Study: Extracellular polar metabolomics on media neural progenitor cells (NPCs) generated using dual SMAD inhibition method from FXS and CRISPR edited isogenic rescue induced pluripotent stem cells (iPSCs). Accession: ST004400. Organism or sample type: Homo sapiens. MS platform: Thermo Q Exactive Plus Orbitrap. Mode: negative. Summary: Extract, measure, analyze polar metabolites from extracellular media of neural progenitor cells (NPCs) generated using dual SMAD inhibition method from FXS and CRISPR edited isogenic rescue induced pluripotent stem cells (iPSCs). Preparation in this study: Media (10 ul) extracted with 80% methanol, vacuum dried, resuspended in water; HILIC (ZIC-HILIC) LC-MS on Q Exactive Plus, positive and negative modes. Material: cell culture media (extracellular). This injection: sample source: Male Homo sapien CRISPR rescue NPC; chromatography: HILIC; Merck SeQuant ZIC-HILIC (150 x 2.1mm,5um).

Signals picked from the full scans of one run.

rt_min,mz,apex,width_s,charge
5.28,96.976,5.1e5,13,-
5.28,103.039,2.8e5,44,-
5.28,143.070,8.4e4,14,-
5.28,315.928,7.8e4,9,-
5.28,154.050,6.8e4,13,-
5.30,133.051,5.8e5,6,-
5.30,102.055,2.1e5,132,-
5.30,131.083,1.2e5,10,-
5.30,162.939,1.1e5,4,-
5.30,179.034,7.0e4,9,-
5.31,322.069,4.2e5,10,1
5.31,567.012,6.0e4,4,-
5.33,148.051,6.6e5,20,-
5.33,131.035,6.4e5,7,-
5.33,489.035,3.7e5,6,1
5.33,149.046,2.6e5,13,-
5.33,203.057,1.1e5,6,-
5.33,176.046,8.9e4,9,-
5.33,158.081,8.4e4,9,-
5.33,215.093,6.4e4,10,-
5.35,89.036,1.1e5,11,-
5.35,135.066,1.0e5,10,-
5.35,128.071,8.1e4,13,-
5.35,180.077,7.0e4,6,-
5.35,419.043,6.4e4,6,-
5.35,549.014,1.5e5,7,1
5.35,244.897,9.5e4,4,-
5.37,130.040,6.1e5,6,-
5.37,133.051,4.7e5,6,-
5.37,89.026,3.1e5,14,-
5.37,338.043,1.8e5,7,-
5.37,148.062,1.5e5,11,-
5.37,120.019,1.2e5,10,-
5.37,126.027,1.1e5,123,-
5.37,157.086,9.4e4,7,-
5.37,172.051,8.8e4,9,-
5.37,130.133,7.7e4,11,-
5.37,132.093,7.2e4,13,-
5.37,241.898,7.0e4,4,-
5.40,84.942,5.3e5,23,-
5.40,215.056,6.8e4,6,-
5.40,491.131,1.0e5,6,-
5.40,337.017,7.0e4,7,-
5.42,237.051,1.8e5,4,-
5.42,266.090,1.4e5,17,-
5.42,513.146,4.3e5,12,-
5.42,515.144,7.5e4,4,-
5.44,133.013,7.1e5,79,-
5.44,277.071,2.1e5,11,-
5.44,109.028,9.8e4,18,-
5.47,99.044,1.5e5,7,-
5.49,237.132,5.2e5,13,-
5.49,93.970,3.2e5,6,-
5.49,94.981,2.4e5,8,-
5.49,96.984,1.6e5,73,-
5.49,81.950,1.5e5,6,-
5.51,97.180,2.8e5,6,-
5.52,251.071,5.0e5,8,-
5.52,225.089,4.2e5,3,-
5.52,473.175,2.4e5,5,-
5.54,133.050,5.4e5,6,-
5.54,79.953,5.2e5,10,-
5.54,299.092,3.9e5,6,-
5.54,241.085,3.4e5,7,-
5.54,498.176,5.3e5,20,-
5.54,237.139,5.0e5,7,-
5.54,238.106,4.0e5,8,-
5.56,115.039,2.7e5,13,-
5.56,479.183,2.2e5,4,-
5.58,93.970,4.8e5,7,-
5.61,240.084,4.5e5,15,-
5.61,129.018,3.7e5,6,-
5.61,118.798,2.7e5,15,-
5.61,479.192,3.2e5,8,-
5.64,475.522,2.1e5,6,-
5.65,80.964,6.7e5,7,-
5.65,97.181,4.4e5,10,-
5.65,179.055,2.8e5,6,-
5.65,81.950,2.3e5,6,-
5.66,448.180,5.2e5,24,-
5.68,130.088,4.8e5,13,-
5.68,106.979,3.1e5,6,-
5.68,281.249,2.7e5,58,-
5.68,94.981,2.7e5,14,-
5.70,107.024,7.0e5,4,-
5.70,147.066,6.6e5,8,-
5.70,162.066,5.6e5,4,-
5.70,135.030,3.8e5,4,-
5.70,187.108,1.9e5,7,-
5.70,94.971,1.9e5,11,-
5.72,118.903,1.8e5,43,-
5.73,237.132,5.0e5,3,-
5.73,237.139,2.0e5,7,-
5.75,120.065,5.8e5,8,-
5.75,227.201,1.6e5,51,-
5.80,106.979,2.5e5,7,-
5.80,213.089,2.1e5,7,-
5.80,183.067,1.8e5,6,-
5.80,177.077,1.7e5,7,-
5.80,190.073,1.6e5,6,-
5.80,116.906,1.5e5,39,-
5.80,171.102,1.1e5,101,-
5.80,284.268,2.6e5,107,-
5.82,77.968,3.8e5,35,-
5.82,108.019,3.1e5,6,-
5.82,138.066,2.2e5,6,-
5.82,185.082,1.9e5,7,-
5.82,158.046,1.8e5,6,-
5.82,116.049,1.2e5,8,-
5.82,164.046,1.2e5,7,-
5.82,191.057,8.3e4,6,-
5.82,516.223,3.6e5,10,1
5.82,237.056,2.6e5,4,-
5.84,238.107,1.4e5,14,-
5.84,143.070,9.9e4,34,-
5.84,146.024,8.9e4,10,-
5.85,430.187,8.7e4,10,-
5.87,199.170,1.7e5,106,-
5.87,86.939,5.8e4,6,-
5.87,434.110,3.9e5,8,1
5.89,80.964,6.8e5,7,-
5.89,79.955,6.4e5,10,-
5.89,88.039,4.1e5,11,-
5.89,108.977,3.2e5,7,-
5.89,94.971,1.9e5,16,-
5.89,549.014,1.3e5,9,-
5.89,275.048,1.2e5,29,-
5.89,513.146,5.3e5,12,-
5.89,579.208,3.7e5,11,-
5.91,74.006,5.4e5,13,-
5.91,94.991,1.7e5,4,-
5.91,174.022,8.9e4,10,-
5.91,136.039,8.4e4,10,-
5.91,157.086,7.8e4,9,-
5.91,149.993,6.5e4,20,-
5.92,515.143,6.6e4,14,-
5.94,77.005,1.9e5,13,-
5.94,735.261,9.3e4,7,-
5.94,150.055,7.2e4,14,-
5.94,372.146,6.9e4,26,-
5.94,375.134,6.6e4,9,-
5.94,117.996,6.5e4,11,-
5.94,181.061,5.9e4,9,-
5.94,315.069,1.2e5,19,-
5.94,580.211,8.0e4,11,1
5.96,82.040,7.3e5,9,-
5.96,196.010,6.8e5,14,-
5.96,108.019,6.4e5,9,-
5.96,137.035,5.7e5,24,-
5.96,86.023,4.6e5,49,-
5.96,99.019,4.1e5,9,-
5.96,114.018,3.3e5,23,-
5.96,94.003,2.8e5,7,-
5.96,135.030,2.7e5,9,-
5.96,76.003,2.5e5,9,-
5.96,134.071,2.4e5,9,-
5.96,126.018,2.3e5,24,-
5.96,132.019,1.9e5,9,-
5.96,165.077,1.8e5,21,-
5.96,113.034,1.8e5,73,-
5.96,191.057,1.5e5,6,-
5.96,110.043,1.3e5,24,-
5.96,205.072,1.1e5,6,-
5.96,177.041,1.1e5,6,-
5.96,213.077,9.3e4,31,-
5.96,126.986,9.2e4,11,-
5.96,188.093,8.8e4,6,-
5.96,169.051,8.7e4,7,-
5.96,96.044,8.6e4,14,-
5.96,198.006,8.3e4,10,-
5.96,95.060,7.8e4,6,-
5.96,117.045,7.4e4,6,-
5.96,144.019,6.6e4,6,-
5.96,187.072,6.6e4,9,-
5.96,419.043,8.3e4,12,-
5.96,352.064,6.8e4,16,-
5.96,388.892,6.7e4,10,-
5.98,146.045,3.4e5,17,-
5.98,116.034,1.8e5,30,-
5.98,176.001,1.5e5,13,-
5.98,504.189,8.3e4,41,-
5.99,369.976,2.2e5,11,1
5.99,456.092,1.1e5,13,-
6.01,79.956,2.7e5,17,-
6.01,89.036,1.5e5,106,-
6.01,514.149,7.2e4,22,-
6.01,322.009,5.9e4,12,-
6.01,302.001,7.7e4,31,-
6.03,133.051,4.4e5,10,-
6.03,144.029,1.7e5,20,-
6.03,93.044,1.4e5,16,-
6.03,212.074,1.2e5,101,-
6.03,147.030,1.1e5,10,-
6.03,102.018,8.1e4,14,-
6.03,138.055,7.9e4,21,-
6.03,139.003,6.0e4,6,-
6.06,567.012,3.9e5,20,1
6.06,136.990,9.1e4,29,-
6.06,237.054,8.2e4,14,-
6.08,74.992,1.7e5,20,-
6.08,94.976,1.6e5,13,-
6.08,138.019,9.5e4,54,-
6.08,471.023,7.7e4,21,-
6.08,156.066,7.4e4,17,-
6.10,103.002,1.2e5,19,-
6.10,137.986,9.5e4,33,-
6.10,114.935,9.0e4,21,-
6.10,136.039,6.9e4,9,-
6.10,242.078,6.0e4,12,-
6.13,80.964,7.2e5,24,-
6.13,194.905,4.8e5,79,-
6.13,79.956,2.5e5,16,-
6.13,299.066,7.4e4,23,-
6.15,154.050,9.2e4,17,-
6.15,108.995,8.2e4,23,-
6.15,215.093,7.6e4,30,-
6.15,170.081,6.6e4,21,-
6.17,158.046,2.6e5,17,-
6.17,135.030,2.5e5,16,-
6.17,212.094,2.3e5,11,-
6.17,188.057,1.8e5,21,-
6.17,211.073,1.6e5,11,-
6.17,119.060,1.6e5,23,-
6.17,203.093,1.6e5,20,-
6.17,200.093,1.4e5,21,-
6.17,169.051,1.4e5,13,-
6.17,200.057,1.3e5,30,-
6.17,118.003,1.3e5,17,-
6.17,230.104,1.3e5,16,-
6.17,176.082,1.2e5,21,-
6.17,178.061,1.1e5,16,-
6.17,182.046,1.1e5,17,-
6.17,199.073,1.1e5,21,-
6.17,142.040,1.0e5,7,-
6.17,177.041,1.0e5,11,-
6.17,153.030,9.8e4,29,-
6.17,151.061,9.7e4,10,-
6.17,170.046,9.5e4,20,-
6.17,205.072,9.3e4,11,-
6.17,108.032,9.2e4,11,-
6.17,158.054,8.4e4,7,-
6.17,176.046,7.7e4,11,-
6.17,203.057,7.5e4,20,-
6.17,218.068,7.2e4,10,-
6.17,136.998,7.1e4,9,-
6.17,190.061,6.5e4,10,-
6.20,166.061,1.5e5,10,-
6.20,481.161,1.3e5,16,1
6.22,133.051,6.0e5,6,-
6.22,123.019,2.2e5,24,-
6.22,95.012,1.0e5,40,-
6.22,185.046,1.0e5,23,-
6.22,174.022,9.9e4,37,-
6.22,188.093,9.1e4,10,-
6.22,155.045,5.9e4,9,-
6.25,243.062,2.9e5,14,-
6.25,89.013,1.5e5,24,-
6.25,191.057,1.4e5,11,-
6.25,215.067,1.3e5,16,-
6.25,135.019,1.2e5,27,-
6.25,109.028,1.1e5,94,-
6.25,248.080,9.9e4,56,-
6.25,152.034,7.4e4,29,-
6.25,95.009,6.4e4,7,-
6.25,499.150,6.2e4,70,-
6.25,137.071,6.1e4,16,-
6.27,223.024,1.2e5,11,-
6.27,100.984,1.1e5,87,-
6.27,150.041,1.0e5,43,-
6.27,179.034,9.8e4,34,-
6.27,136.039,8.8e4,34,-
6.27,170.081,8.1e4,10,-
6.27,272.883,7.4e4,77,-
6.27,134.959,7.3e4,19,-
6.29,94.983,1.7e5,7,-
6.29,148.043,1.2e5,6,-
6.29,86.939,7.2e4,19,-
6.32,116.927,3.9e5,79,-
6.32,194.939,2.4e5,37,-
6.32,74.992,2.1e5,14,-
6.32,171.040,7.5e4,10,-
6.32,153.055,7.0e4,20,-
6.32,325.184,5.9e5,78,-
6.34,120.995,1.8e5,93,-
6.34,168.049,8.5e4,27,-
6.34,134.017,6.7e4,23,-
6.37,94.976,1.8e5,13,-
6.37,151.025,1.3e5,17,-
6.37,235.953,8.6e4,23,-
6.37,132.038,7.1e4,16,-
6.37,121.003,6.2e4,14,-
6.37,162.041,5.8e4,13,-
6.39,74.992,2.0e5,6,-
6.39,235.121,1.9e5,86,-
6.39,203.093,1.2e5,7,-
6.39,205.072,1.2e5,7,-
6.39,170.046,1.2e5,6,-
6.39,110.043,1.1e5,7,-
6.39,142.040,1.1e5,6,-
6.39,162.030,1.0e5,9,-
6.39,176.046,9.8e4,7,-
6.39,123.978,9.7e4,40,-
6.39,226.109,8.4e4,23,-
6.39,139.039,8.0e4,50,-
6.39,118.008,7.9e4,7,-
6.39,100.003,7.8e4,6,-
6.39,215.056,7.7e4,17,-
6.39,197.083,7.7e4,6,-
6.39,172.070,7.7e4,6,-
6.39,117.045,7.4e4,6,-
6.39,220.083,7.0e4,4,-
6.39,126.030,5.9e4,9,-
6.41,79.956,2.9e5,9,-
6.41,326.188,1.3e5,74,-
6.41,218.068,7.7e4,6,-
6.41,174.061,6.8e4,9,-
6.41,227.093,6.3e4,76,-
6.44,290.037,6.4e5,16,-
6.44,109.003,3.5e5,113,-
6.44,168.049,9.2e4,14,-
6.44,157.086,8.1e4,27,-
6.44,312.019,7.7e4,13,-
6.44,156.951,7.2e4,26,-
6.46,311.169,6.4e5,77,1
6.46,255.133,2.4e5,13,-
6.46,166.050,1.2e5,103,-
6.46,117.068,1.1e5,14,-
6.46,114.935,8.6e4,7,-
6.46,364.889,7.3e4,27,-
6.49,124.970,2.2e5,71,-
6.49,123.901,1.8e5,57,-
6.49,94.976,1.7e5,9,-
6.49,313.931,1.1e5,36,-
6.49,148.990,1.0e5,51,-
6.49,194.012,8.2e4,11,-
6.49,172.949,8.0e4,29,-
6.49,127.075,7.0e4,6,-
6.49,165.040,6.9e4,6,-
6.49,134.041,6.5e4,21,-
6.49,292.034,6.5e4,14,-
6.49,193.065,6.1e4,6,-
6.51,187.097,3.1e5,23,-
6.51,110.975,2.4e5,80,-
6.51,185.111,9.3e4,21,-
6.51,104.024,7.0e4,9,-
6.51,153.055,6.9e4,6,-
6.53,91.029,7.1e5,4,-
6.53,135.030,2.1e5,14,-
6.53,116.074,1.9e5,16,-
6.53,94.982,1.7e5,19,-
6.53,134.972,9.2e4,33,-
6.53,95.012,8.8e4,13,-
6.53,95.009,6.9e4,14,-
6.53,171.077,6.2e4,6,-
6.56,165.066,1.1e5,39,-
6.56,253.117,9.3e4,6,-
6.56,140.045,7.6e4,6,-
6.56,136.998,6.8e4,17,-
6.56,340.203,6.3e4,74,-
6.58,76.003,2.2e5,10,-
6.58,172.070,8.0e4,9,-
6.60,112.050,2.7e5,90,-
6.60,176.046,1.1e5,11,-
6.60,155.035,9.5e4,7,-
6.60,147.055,8.5e4,27,-
6.60,137.060,6.9e4,6,-
6.60,86.939,6.8e4,11,-
6.60,298.156,6.6e4,71,-
6.63,120.019,1.8e5,13,-
6.63,162.030,1.1e5,11,-
6.63,172.969,1.0e5,60,-
6.63,203.057,1.0e5,11,-
6.63,170.046,9.8e4,10,-
6.63,172.051,9.6e4,13,-
6.63,122.054,9.3e4,7,-
6.63,182.046,9.0e4,13,-
6.63,94.950,7.6e4,13,-
6.63,158.054,6.8e4,7,-
6.63,149.054,6.7e4,9,-
6.63,215.056,6.6e4,11,-
6.63,117.045,6.5e4,10,-
6.65,133.051,7.0e5,14,-
6.65,90.985,6.2e5,13,-
6.65,94.971,1.8e5,17,-
6.65,114.050,1.1e5,6,-
6.65,142.040,1.1e5,10,-
6.65,122.071,9.2e4,23,-
6.65,114.935,7.8e4,10,-
6.65,180.076,7.8e4,14,-
6.65,115.029,7.4e4,9,-
6.65,137.071,6.7e4,11,-
6.68,199.073,1.4e5,11,-
6.68,94.982,1.4e5,11,-
6.68,135.019,1.3e5,16,-
6.68,128.009,1.2e5,10,-
6.68,117.054,7.4e4,20,-
6.68,165.040,7.2e4,9,-
6.70,140.985,6.2e5,67,-
6.70,140.071,2.3e5,90,-
6.70,103.998,1.2e5,86,-
